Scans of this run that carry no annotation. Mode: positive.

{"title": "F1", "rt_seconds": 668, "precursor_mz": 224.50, "MZ": [69.0700,73.0654,81.0699,93.0682,111.1148,129.0683,131.0862,135.0784,140.9995,146.0587,149.0228,149.1321,159.0648,161.0979,165.0543,177.0509,177.1221,181.1184,203.0669,203.1464,205.1572,207.0298,207.1609,212.1664,214.0872,217.1071,219.1783,220.1848], "abundance": [22.0,18.2,20.1,20.5,18.5,27.7,20.8,18.1,21.6,18.8,88.1,19.1,39.2,22.3,36.0,18.6,23.5,20.9,49.6,21.5,100.0,20.9,31.2,41.5,22.7,19.8,20.7,26.1]}

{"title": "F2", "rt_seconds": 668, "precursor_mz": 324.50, "MZ": [85.0290,98.9823,112.8950,114.8924,121.1020,133.0867,195.1158,197.9331,199.1718,215.1211,251.1279,265.0923,282.2037,283.1755,284.1931,297.1425,300.2160,301.1396,305.1001,309.2212,310.2025,311.2038,312.2109,313.1347,313.2252,315.1373,317.1886,322.1862], "abundance": [34.9,10.3,10.3,10.7,9.1,11.9,10.5,9.7,16.5,16.7,8.7,10.7,19.1,16.3,9.3,21.3,10.7,10.7,10.8,8.6,100.0,37.3,33.1,15.3,15.9,26.4,9.8,11.1]}

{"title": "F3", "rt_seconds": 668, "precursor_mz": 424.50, "MZ": [112.8939,114.8915,133.0808,149.0214,171.1362,185.1113,207.0327,221.0837,275.1603,295.0961,327.1704,341.0161,361.1772,385.1860,400.1793,405.2278,407.2077,409.1805,410.1530,411.2075,412.2760,413.2845,415.1504,416.1485,417.1654,420.3183,421.1675,422.3156], "abundance": [8.6,5.2,7.0,5.7,7.9,13.5,12.2,10.2,6.0,8.7,8.0,13.4,6.1,13.5,15.3,8.1,9.8,11.5,11.9,9.0,7.8,4.9,100.0,27.5,19.0,7.4,4.9,5.0]}

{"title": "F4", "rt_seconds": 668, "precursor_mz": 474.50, "MZ": [147.0650,207.0305,209.1332,221.0837,222.0816,229.0861,281.0477,295.0985,341.0168,342.0171,343.0142,369.1200,429.0844,430.0911,431.0775,445.1130,446.1243,447.1177,448.1118,453.2041,455.2066,458.2925,459.1628,462.1402,462.2812,463.1364,464.1446,472.2466], "abundance": [35.1,24.6,13.2,37.5,12.8,17.4,23.8,14.7,99.3,32.4,21.3,45.2,71.4,27.5,17.7,100.0,39.4,30.6,16.1,18.8,15.6,15.1,25.2,20.8,16.3,16.5,16.5,38.5]}

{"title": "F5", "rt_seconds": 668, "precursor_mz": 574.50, "MZ": [133.0853,375.1779,391.1556,397.8544,398.8550,419.8348,551.2013,552.2149,553.2434,557.4468,559.4731,561.3560,564.3671,567.1926,568.1826,569.2928,571.2876,572.9982], "abundance": [2.0,3.5,4.6,100.0,17.5,2.2,4.8,2.9,2.6,2.2,3.8,2.9,2.0,12.3,2.9,2.9,2.7,3.7]}

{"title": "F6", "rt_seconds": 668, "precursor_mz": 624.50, "MZ": [221.0831,267.0033,281.0542,282.0483,283.0580,355.0690,356.0727,357.0680,400.9755,414.3021,432.3319,601.2527,607.2629,610.1877,611.1870,611.4582,611.8620,612.1869,613.1882,613.3424,614.1814,615.4459,617.4778,618.4861,619.2302,619.4930,620.4932,621.4973], "abundance": [16.3,14.1,18.3,8.9,8.3,61.9,13.0,15.7,8.4,14.4,9.9,9.1,15.6,100.0,48.6,7.8,17.5,53.1,25.3,13.5,15.2,10.4,17.5,18.4,13.1,43.0,16.2,7.0]}

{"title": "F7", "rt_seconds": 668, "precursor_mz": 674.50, "MZ": [341.0185,355.0706,356.0616,429.0870,430.0981,430.3000,431.0865,449.3023,464.2774,466.3158,467.3419,510.1511,642.3366,653.3201,655.2177,657.2394,657.3586,659.3452,661.1968,662.3041,663.2891,663.4442,664.3006,665.3040,668.2778,668.3627,669.3237,671.2197], "abundance": [73.6,72.6,38.5,100.0,60.1,87.5,67.4,35.6,88.4,70.4,57.2,37.8,85.5,58.2,55.1,43.3,92.0,52.8,55.4,52.6,37.0,90.1,61.8,83.7,40.5,55.9,46.8,93.8]}

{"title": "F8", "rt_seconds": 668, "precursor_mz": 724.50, "MZ": [177.0865,320.7096,626.1407,627.1436,658.2939,702.2600,703.2650,703.3644,705.3997,706.3126,707.4437,708.4169,709.4360,711.3458,712.3329,712.9135,713.3046,715.3514,716.3339,717.2678,717.4001,717.7557,718.2490,719.2375,719.3077,719.3738,720.1943,722.1849], "abundance": [60.7,33.9,33.5,30.4,51.9,49.7,42.7,35.5,35.5,32.3,78.9,85.5,64.2,71.7,100.0,35.7,64.4,42.9,35.8,57.3,35.8,35.8,28.9,83.2,28.7,28.7,50.3,43.5]}

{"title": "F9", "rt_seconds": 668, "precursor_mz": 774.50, "MZ": [503.1039,649.8174,730.3755,751.3963,752.2920,752.4524,753.3590,753.4419,754.3295,755.3834,756.4007,757.3621,758.2268,758.5806,759.2156,760.2048,760.5883,761.3285,761.4386,761.5779,763.4810,766.4020,769.2915,769.4023,769.5007,770.0222,771.3779,772.3727], "abundance": [19.1,19.6,33.2,37.9,42.6,71.8,48.8,29.5,19.1,50.9,38.3,51.0,100.0,25.5,51.0,40.3,33.9,63.5,36.2,25.4,25.4,25.7,23.6,29.8,49.2,53.7,29.8,30.0]}

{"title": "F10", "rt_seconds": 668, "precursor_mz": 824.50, "MZ": [215.1382,355.0717,445.2232,625.5542,789.4124,801.4207,803.2830,803.3488,804.2776,808.3331,809.3381,811.4063,812.5222,814.6569,817.4215,819.4292,821.4294], "abundance": [35.8,51.2,51.1,40.4,37.8,60.9,61.0,38.1,76.8,34.7,100.0,46.0,34.8,42.5,69.5,77.1,46.3]}

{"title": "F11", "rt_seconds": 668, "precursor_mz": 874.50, "MZ": [207.1172,642.4509,658.4254,706.3693,719.7206,720.3952,788.4291,826.3632,850.4509,853.4393,856.5539,857.3425,858.3519,858.4303,859.4692,861.3734,861.4460,861.5125,862.4016,862.5439,863.0417,865.3517,865.9199,868.7533,871.0377,871.1627,872.2528,872.4109], "abundance": [34.5,31.7,39.9,43.9,44.3,33.3,35.1,35.9,42.2,36.2,100.0,54.7,36.5,42.4,48.6,36.7,48.7,33.6,55.0,60.7,42.5,42.5,66.9,42.6,64.4,36.9,36.9,42.7]}

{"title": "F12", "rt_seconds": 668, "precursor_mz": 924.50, "MZ": [878.4519,898.4291,901.2674,901.7550,903.3686,903.9955,904.4433,905.4808,907.9543,908.5317,910.0648,910.3556,911.3348,911.4680,912.7214,914.0653,914.4581,918.5845,918.9113,919.4666,921.4795,921.9827], "abundance": [36.0,36.4,39.4,41.7,75.9,57.4,67.9,76.1,57.7,36.6,31.7,100.0,41.9,41.9,31.7,47.3,39.7,57.9,31.6,68.8,36.9,31.6]}

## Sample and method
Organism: Homo sapiens
Mass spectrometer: TripleTOF 5600+
Study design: Serum metabolomics of patients with non-alcoholic steatohepatitis (NASH) and patients with hepatocellular carcinoma arising on a NASH background (NASH-HCC). The study looks for metabolites and pathways that separate the two groups.
Clinical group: NASH without carcinoma
Material: serum
Method: SWATH positive mode
Data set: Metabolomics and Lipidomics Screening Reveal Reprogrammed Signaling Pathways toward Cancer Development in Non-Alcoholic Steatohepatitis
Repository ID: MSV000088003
